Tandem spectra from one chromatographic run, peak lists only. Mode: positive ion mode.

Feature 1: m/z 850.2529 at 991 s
[149.0462, 721]
[223.0647, 2929]
[225.0418, 1920]
[239.0965, 776]
[267.0008, 564]
[281.0499, 1400]
[285.0121, 2407]
[287.0031, 565]
[297.0846, 349]
[299.0610, 3764]
[300.0629, 1142]
[301.0657, 707]
[341.0146, 756]
[355.0291, 542]
[355.0696, 9999]
[356.0676, 3408]
[357.0653, 1682]
[358.0762, 385]
[359.0289, 4951]
[360.0237, 1139]
[361.0231, 446]
[371.0989, 3230]
[372.1014, 1088]
[373.0794, 852]
[429.0853, 2053]
[430.0915, 697]
[445.1225, 791]
[446.1230, 611]

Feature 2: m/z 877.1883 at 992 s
[137.0020, 1063]
[211.0204, 866]
[216.9201, 351]
[355.0671, 511]
[359.0172, 675]
[359.0555, 3930]
[360.0502, 410]
[433.0746, 3674]
[434.0780, 1126]
[435.0706, 579]
[467.0217, 378]
[467.0959, 3916]
[468.1033, 1697]
[469.1033, 657]
[541.0287, 620]
[541.1191, 9999]
[542.1194, 5190]
[543.1225, 2494]
[545.1263, 451]
[615.1406, 1600]
[616.1489, 415]
[617.1495, 675]
[874.1765, 406]
[875.1605, 438]

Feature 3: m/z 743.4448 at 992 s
[133.0818, 560]
[301.2240, 588]
[599.5042, 918]
[684.4221, 552]
[702.4058, 1399]
[741.4730, 2015]
[743.4369, 9999]

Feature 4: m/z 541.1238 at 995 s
[102.0979, 259]
[132.9783, 228]
[181.0842, 262]
[222.8689, 251]
[240.0996, 230]
[256.2629, 1506]
[264.2606, 496]
[283.2639, 496]
[284.3017, 303]
[299.0669, 472]
[300.0711, 395]
[301.0666, 254]
[311.2956, 1334]
[418.0592, 259]
[539.4284, 222]
[541.1205, 9999]

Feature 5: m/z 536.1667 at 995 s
[149.0474, 1374]
[167.0570, 928]
[223.0591, 1067]
[225.0445, 2035]
[239.0944, 682]
[264.2693, 1274]
[281.0524, 2018]
[282.0522, 693]
[282.2760, 1448]
[299.0618, 9999]
[300.0635, 3081]
[301.0589, 816]
[318.7956, 1811]
[319.7935, 615]
[336.8009, 1285]
[344.9778, 1257]
[345.9782, 615]
[359.0266, 1034]
[363.7909, 1448]
[379.8011, 816]
[381.7986, 1235]
[408.7950, 771]
[415.0343, 771]
[416.0449, 604]
[426.7964, 1073]
[453.7893, 855]
[471.7885, 598]
[533.5049, 699]

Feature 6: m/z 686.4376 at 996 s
[82.9443, 238]
[123.0449, 285]
[209.0751, 216]
[221.1075, 282]
[237.1082, 301]
[259.1331, 233]
[299.1792, 268]
[683.5757, 222]
[686.4399, 9999]

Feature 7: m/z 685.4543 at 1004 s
[123.0436, 7684]
[226.9608, 7315]
[237.1064, 9999]
[315.1641, 8797]
[315.1860, 8610]
[414.2210, 9812]
[683.5344, 9073]

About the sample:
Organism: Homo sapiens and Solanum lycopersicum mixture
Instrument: maXis
Preparation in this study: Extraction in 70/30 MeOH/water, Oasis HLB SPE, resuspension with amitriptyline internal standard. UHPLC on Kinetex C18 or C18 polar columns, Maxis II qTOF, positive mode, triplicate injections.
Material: mixture of human serum (NIST SRM 1950), human fecal extracts and tomato seedling extract
Extract: 70/30 methanol/water, SPE Oasis HLB
Serum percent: 100
Project: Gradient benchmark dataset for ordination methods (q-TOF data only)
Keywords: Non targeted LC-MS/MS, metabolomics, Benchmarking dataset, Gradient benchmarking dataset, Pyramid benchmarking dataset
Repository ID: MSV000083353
